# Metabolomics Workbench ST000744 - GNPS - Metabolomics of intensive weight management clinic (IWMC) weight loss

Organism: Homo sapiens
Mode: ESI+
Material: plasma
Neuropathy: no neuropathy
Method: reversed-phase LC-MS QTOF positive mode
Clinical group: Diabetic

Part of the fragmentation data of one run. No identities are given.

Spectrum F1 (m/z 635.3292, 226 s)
m=635.3256 h=999, m=618.4581 h=39, m=618.4204 h=37, m=617.4715 h=31, m=579.2661 h=208, m=575.3469 h=17, m=575.3215 h=11, m=556.4169 h=22, m=543.3641 h=16, m=523.2066 h=64, m=523.1975 h=38, m=523.1786 h=21, m=500.1462 h=5, m=467.1367 h=56, m=467.1192 h=10, m=361.0932 h=27, m=355.2354 h=9, m=355.2101 h=13, m=305.0428 h=8, m=291.2341 h=12, m=279.1187 h=39, m=271.2021 h=8, m=223.0618 h=21, m=219.1753 h=34, m=163.1182 h=15, m=163.1066 h=6, m=59.0624 h=32

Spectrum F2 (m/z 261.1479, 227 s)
m=243.1344 h=192, m=201.0503 h=349, m=200.9692 h=232, m=178.0606 h=55, m=160.0003 h=622, m=159.0359 h=697, m=158.9959 h=52, m=149.0176 h=200, m=141.0055 h=268, m=140.0082 h=48, m=99.9805 h=410, m=98.9752 h=999, m=88.1097 h=77, m=59.0617 h=31, m=54.9876 h=30

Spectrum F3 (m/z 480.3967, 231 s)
m=480.3939 h=999, m=463.4016 h=16, m=463.3840 h=25, m=463.3565 h=102, m=462.4384 h=16, m=462.4162 h=78, m=462.2553 h=113, m=445.3985 h=25, m=445.3528 h=21, m=434.3898 h=14, m=416.4037 h=17, m=391.2862 h=13, m=329.2712 h=21, m=174.1315 h=12, m=167.9935 h=125, m=90.1248 h=18, m=90.0921 h=16, m=90.0645 h=12, m=89.1161 h=203, m=89.0770 h=17, m=88.1122 h=566

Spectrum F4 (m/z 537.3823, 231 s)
m=537.3771 h=999, m=520.4536 h=14, m=477.3766 h=39, m=477.1901 h=26, m=403.3234 h=117, m=403.3048 h=603, m=403.2759 h=24, m=385.2945 h=554, m=372.9536 h=57, m=367.3002 h=46, m=282.0528 h=43, m=281.0459 h=40, m=239.2348 h=37, m=207.1338 h=26, m=147.0685 h=43, m=129.0555 h=149, m=88.1130 h=17, m=59.0630 h=114

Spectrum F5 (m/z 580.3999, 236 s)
m=580.3942 h=189, m=563.5090 h=29, m=563.4908 h=23, m=563.3786 h=385, m=562.5126 h=96, m=562.4857 h=204, m=545.4846 h=37, m=544.4930 h=37, m=544.4683 h=54, m=536.8879 h=28, m=429.3078 h=30, m=302.1446 h=987, m=301.1422 h=999, m=184.0806 h=27, m=119.0853 h=135

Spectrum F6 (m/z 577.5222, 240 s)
m=560.4763 h=999, m=559.4731 h=170, m=542.4637 h=128, m=541.4628 h=34, m=524.4536 h=40, m=448.3498 h=38, m=391.3578 h=67, m=280.2351 h=363, m=279.2315 h=383, m=137.1312 h=21

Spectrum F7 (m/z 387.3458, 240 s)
m=387.3452 h=875, m=372.2474 h=61, m=370.3287 h=92, m=369.3453 h=999, m=369.3203 h=77, m=328.0750 h=58, m=327.0779 h=346, m=301.1530 h=221, m=285.2844 h=81, m=267.2744 h=247, m=214.1638 h=70, m=197.0726 h=45, m=177.1606 h=42, m=173.1302 h=31, m=95.0896 h=31, m=85.0650 h=453, m=67.0604 h=39, m=59.0669 h=37, m=59.0596 h=59, m=57.0722 h=46

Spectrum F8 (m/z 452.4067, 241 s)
m=435.3837 h=783, m=434.4206 h=60, m=417.3716 h=999, m=399.3683 h=43, m=389.3727 h=28, m=337.2782 h=40, m=319.2639 h=77, m=305.2756 h=38, m=247.2341 h=34, m=239.1476 h=89, m=175.1412 h=38, m=174.1472 h=129, m=173.0795 h=47, m=167.0271 h=28, m=149.1313 h=35, m=133.0867 h=66, m=119.0858 h=31, m=109.1026 h=30, m=93.0730 h=28, m=88.1189 h=27, m=59.0807 h=22, m=59.0637 h=77

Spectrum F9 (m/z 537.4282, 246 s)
m=537.4283 h=999, m=535.7244 h=8, m=520.4827 h=5, m=519.4335 h=11, m=519.3772 h=8, m=502.4737 h=10, m=501.4491 h=10, m=484.4120 h=5, m=479.3723 h=15, m=477.3528 h=18, m=477.3186 h=23, m=460.2802 h=7, m=335.2512 h=9, m=335.2054 h=9, m=282.0535 h=6, m=214.9626 h=12, m=59.0627 h=137

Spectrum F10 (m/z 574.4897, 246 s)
m=557.4651 h=671, m=539.4973 h=23, m=539.4590 h=190, m=465.4363 h=131, m=437.4349 h=320, m=419.4449 h=29, m=419.4223 h=94, m=401.4176 h=32, m=311.2922 h=26, m=279.2314 h=24, m=279.1583 h=999, m=265.2573 h=28, m=227.2054 h=29, m=205.0863 h=441, m=184.1395 h=25, m=149.0235 h=603

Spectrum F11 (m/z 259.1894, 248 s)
m=259.1916 h=36, m=242.1491 h=206, m=241.0293 h=69, m=240.9942 h=69, m=200.0517 h=62, m=175.1364 h=88, m=158.0779 h=56, m=158.0120 h=999, m=139.9982 h=157, m=123.0394 h=49, m=112.9169 h=35, m=101.0601 h=44, m=98.9759 h=420, m=59.0641 h=51, m=54.9863 h=25

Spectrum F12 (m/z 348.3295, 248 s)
m=348.3279 h=999, m=331.3224 h=29, m=331.2910 h=73, m=331.2692 h=7, m=331.2525 h=15, m=331.1993 h=29, m=331.1754 h=29, m=331.0065 h=81, m=330.9867 h=44, m=313.2797 h=125, m=281.2518 h=14, m=281.2341 h=20, m=271.1412 h=20, m=254.9902 h=6, m=252.9928 h=6, m=244.0429 h=25, m=239.2457 h=19, m=217.0984 h=6, m=196.1600 h=40, m=176.9857 h=11, m=133.0995 h=14, m=113.0601 h=70, m=112.0756 h=36, m=98.9838 h=57, m=95.0873 h=12, m=88.1098 h=11, m=86.0975 h=34, m=69.0712 h=22

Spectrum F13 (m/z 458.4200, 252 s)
m=458.4176 h=999, m=441.3886 h=115, m=441.3452 h=118, m=441.3232 h=293, m=440.3501 h=23, m=423.4253 h=44, m=423.3817 h=102, m=423.3288 h=25, m=423.3088 h=25, m=409.3716 h=22, m=405.3718 h=43, m=398.9799 h=25, m=398.3403 h=40, m=398.3152 h=66, m=398.2958 h=197, m=397.3051 h=37, m=397.2851 h=25, m=391.3501 h=61, m=377.3013 h=42, m=373.3694 h=36, m=349.3051 h=23, m=315.1972 h=29, m=315.1763 h=68, m=301.1416 h=37, m=300.2630 h=21, m=286.1692 h=31, m=285.1681 h=31, m=282.2536 h=21, m=281.2536 h=39, m=180.1490 h=21, m=153.0146 h=64, m=133.0847 h=51, m=88.1137 h=674, m=88.0764 h=21, m=81.0711 h=25, m=69.0743 h=21

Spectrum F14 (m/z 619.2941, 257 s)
m=619.2960 h=999, m=589.2864 h=140, m=563.2418 h=39, m=563.2190 h=14, m=559.3429 h=6, m=533.2236 h=18, m=507.1807 h=6, m=417.2231 h=19, m=407.1216 h=11, m=361.1538 h=13, m=339.2476 h=18, m=117.0089 h=8, m=59.0646 h=5

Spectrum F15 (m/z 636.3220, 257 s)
m=636.3204 h=139, m=619.2961 h=999, m=589.2820 h=79, m=563.2318 h=25

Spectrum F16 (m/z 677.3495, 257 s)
m=677.3500 h=999, m=639.4423 h=7, m=619.4059 h=31, m=617.4409 h=99, m=617.4131 h=28, m=617.3728 h=21, m=617.1930 h=109, m=617.1658 h=105, m=616.2134 h=10, m=579.5373 h=121, m=286.1665 h=16, m=184.0828 h=6, m=184.0722 h=12, m=101.1067 h=18, m=59.0640 h=67

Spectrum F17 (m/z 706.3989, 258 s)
m=706.4028 h=999, m=689.4859 h=64, m=689.4135 h=57, m=671.4189 h=25, m=648.5381 h=18, m=648.5178 h=25, m=648.4955 h=11, m=645.1512 h=25, m=643.4136 h=12, m=626.7922 h=12, m=626.7534 h=12, m=621.3869 h=12, m=582.8351 h=10, m=565.4280 h=12, m=439.3497 h=10, m=427.3067 h=10, m=427.2869 h=26, m=427.2793 h=10, m=414.2868 h=25, m=413.2708 h=32, m=413.2488 h=17, m=316.1916 h=9, m=316.1414 h=9, m=315.3477 h=13, m=315.1559 h=9, m=302.1459 h=8, m=301.1279 h=65, m=217.0920 h=11, m=184.0751 h=65, m=88.1124 h=105

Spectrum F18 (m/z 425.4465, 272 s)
m=425.4481 h=523, m=408.3421 h=54, m=407.2476 h=43, m=384.2124 h=21, m=172.9825 h=28, m=88.1133 h=999, m=88.0741 h=35, m=59.0632 h=29

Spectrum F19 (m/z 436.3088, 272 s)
m=436.3080 h=593, m=419.3154 h=155, m=419.1657 h=999, m=418.1547 h=34, m=391.2875 h=24, m=377.1306 h=22, m=376.2902 h=192, m=374.2737 h=55, m=363.0988 h=23, m=280.1168 h=29, m=149.0196 h=43, m=148.1183 h=23

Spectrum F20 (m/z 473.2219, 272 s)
m=473.2226 h=440, m=417.1602 h=999, m=387.1521 h=21, m=361.0988 h=180, m=305.0356 h=76, m=229.0035 h=68, m=210.9927 h=50, m=165.0315 h=68, m=159.0205 h=21, m=147.1175 h=42, m=147.0207 h=165, m=117.0103 h=23

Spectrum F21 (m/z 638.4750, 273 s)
m=621.3127 h=999, m=565.2520 h=96, m=509.1877 h=131, m=453.1226 h=33, m=335.1792 h=24, m=301.1404 h=20

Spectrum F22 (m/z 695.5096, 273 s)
m=695.5082 h=999, m=636.4452 h=191, m=621.3314 h=6, m=580.5403 h=263, m=512.4483 h=137, m=472.4514 h=8, m=408.2655 h=7, m=74.0971 h=9, m=71.0628 h=12

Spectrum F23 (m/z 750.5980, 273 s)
m=750.5952 h=261, m=413.2650 h=999, m=360.3257 h=50, m=301.1448 h=40, m=129.1037 h=22

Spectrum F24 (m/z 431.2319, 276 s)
m=413.4219 h=215, m=413.3440 h=680, m=413.3130 h=215, m=396.3401 h=210, m=357.2528 h=266, m=215.0817 h=999, m=161.0978 h=424, m=159.0206 h=970, m=133.0657 h=122, m=95.0472 h=137, m=91.0584 h=285, m=89.1177 h=33

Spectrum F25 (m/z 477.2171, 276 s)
m=477.2194 h=79, m=417.1613 h=999, m=361.0968 h=311, m=335.1779 h=499, m=305.0347 h=126, m=279.1125 h=245, m=271.2073 h=139, m=243.1751 h=29, m=223.0519 h=117, m=215.1443 h=84, m=213.1645 h=24, m=159.0792 h=22, m=59.0624 h=23

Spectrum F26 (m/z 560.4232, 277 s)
m=560.4247 h=999, m=542.4786 h=11, m=88.1128 h=193

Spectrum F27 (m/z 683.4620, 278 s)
m=643.2897 h=21, m=623.3181 h=999, m=622.3128 h=198, m=621.3104 h=39, m=567.2545 h=144, m=566.2515 h=52, m=511.1922 h=125, m=510.1884 h=96, m=509.1868 h=24, m=455.1298 h=23, m=454.1277 h=25, m=336.1815 h=21

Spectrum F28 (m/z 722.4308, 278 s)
m=722.4269 h=999, m=621.3113 h=916, m=565.2479 h=57, m=509.1861 h=75, m=102.1282 h=322

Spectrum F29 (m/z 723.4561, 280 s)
m=622.3157 h=999, m=621.3101 h=206, m=566.2515 h=53, m=510.1922 h=49, m=509.1899 h=31, m=103.1318 h=52, m=102.1287 h=256

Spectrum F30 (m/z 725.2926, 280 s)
m=725.2961 h=594, m=684.2382 h=69, m=643.2921 h=999, m=624.3389 h=34, m=624.3138 h=58, m=623.3055 h=30, m=184.0732 h=24, m=102.1294 h=33

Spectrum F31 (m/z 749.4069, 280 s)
m=749.4077 h=999, m=747.0255 h=15, m=708.2780 h=15, m=708.2356 h=66, m=643.2908 h=290, m=622.3461 h=21, m=621.3242 h=27, m=621.2991 h=36, m=565.2592 h=13, m=509.1882 h=52, m=184.0711 h=88, m=129.1364 h=10, m=129.1016 h=505, m=128.9507 h=20, m=87.0559 h=106

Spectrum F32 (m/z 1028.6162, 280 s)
m=1028.6158 h=181, m=638.3346 h=521, m=621.3117 h=999, m=565.2486 h=58, m=509.1849 h=26, m=391.2839 h=26

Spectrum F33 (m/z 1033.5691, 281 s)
m=1033.5718 h=999, m=643.2916 h=690, m=413.2641 h=398

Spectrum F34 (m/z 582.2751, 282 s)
m=582.2686 h=123, m=565.4129 h=185, m=565.2505 h=999, m=509.1836 h=220, m=453.1221 h=55, m=431.3394 h=231, m=413.3234 h=182, m=335.1823 h=52, m=279.1179 h=37, m=271.2084 h=39, m=267.2719 h=25, m=223.0548 h=46

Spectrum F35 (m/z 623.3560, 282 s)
m=621.3320 h=49, m=567.2552 h=866, m=566.2502 h=218, m=511.1926 h=999, m=510.1899 h=438, m=509.1841 h=89, m=455.1294 h=240, m=454.1258 h=188, m=453.1222 h=55, m=435.1625 h=56, m=434.1589 h=55, m=399.0657 h=35, m=398.0644 h=37, m=337.1832 h=101, m=336.1802 h=130, m=335.1783 h=81, m=298.1297 h=20, m=281.1219 h=75, m=280.1184 h=117, m=279.1145 h=97, m=273.2130 h=56, m=272.2100 h=94, m=271.2063 h=61, m=225.0576 h=46, m=224.0555 h=114, m=223.0519 h=131, m=216.1470 h=32, m=215.1432 h=36

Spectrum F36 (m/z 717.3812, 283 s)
m=717.3786 h=999, m=699.5661 h=22, m=621.3280 h=21, m=566.2935 h=15, m=554.4442 h=10, m=446.2336 h=13, m=184.0724 h=236, m=97.0762 h=325

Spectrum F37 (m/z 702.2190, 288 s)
m=702.2170 h=999, m=685.4272 h=27, m=685.2075 h=52, m=667.5110 h=35, m=667.1938 h=30, m=667.1525 h=29, m=661.3011 h=21, m=644.3002 h=676, m=643.2926 h=483, m=519.1393 h=23, m=445.1238 h=225, m=429.0904 h=253, m=371.1014 h=318, m=355.0696 h=274, m=341.0190 h=129, m=315.0982 h=32, m=297.0837 h=75, m=281.0523 h=93, m=266.9997 h=53, m=223.0632 h=66, m=207.0294 h=23, m=185.0793 h=21, m=184.0730 h=798

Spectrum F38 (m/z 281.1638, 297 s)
m=281.1646 h=289, m=207.0907 h=200, m=206.0887 h=68, m=205.0851 h=49, m=151.0285 h=999, m=150.0254 h=855, m=149.0229 h=580, m=123.0316 h=24, m=122.0319 h=38, m=121.0289 h=26

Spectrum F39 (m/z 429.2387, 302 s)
m=429.2424 h=999, m=412.3586 h=7, m=411.3618 h=21, m=383.3326 h=34, m=179.1043 h=38, m=165.0908 h=312, m=163.1063 h=18, m=149.0216 h=17, m=59.0649 h=24

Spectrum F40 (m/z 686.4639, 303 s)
m=676.5502 h=50, m=675.5438 h=614, m=656.9983 h=20, m=645.2989 h=20, m=638.4528 h=202, m=514.4694 h=68, m=514.4516 h=37, m=492.4861 h=32, m=408.3176 h=66, m=391.2842 h=999, m=296.1868 h=22, m=279.1616 h=342, m=261.1487 h=50, m=205.0867 h=101, m=184.0726 h=230, m=167.0323 h=53, m=149.0233 h=238, m=113.1322 h=28
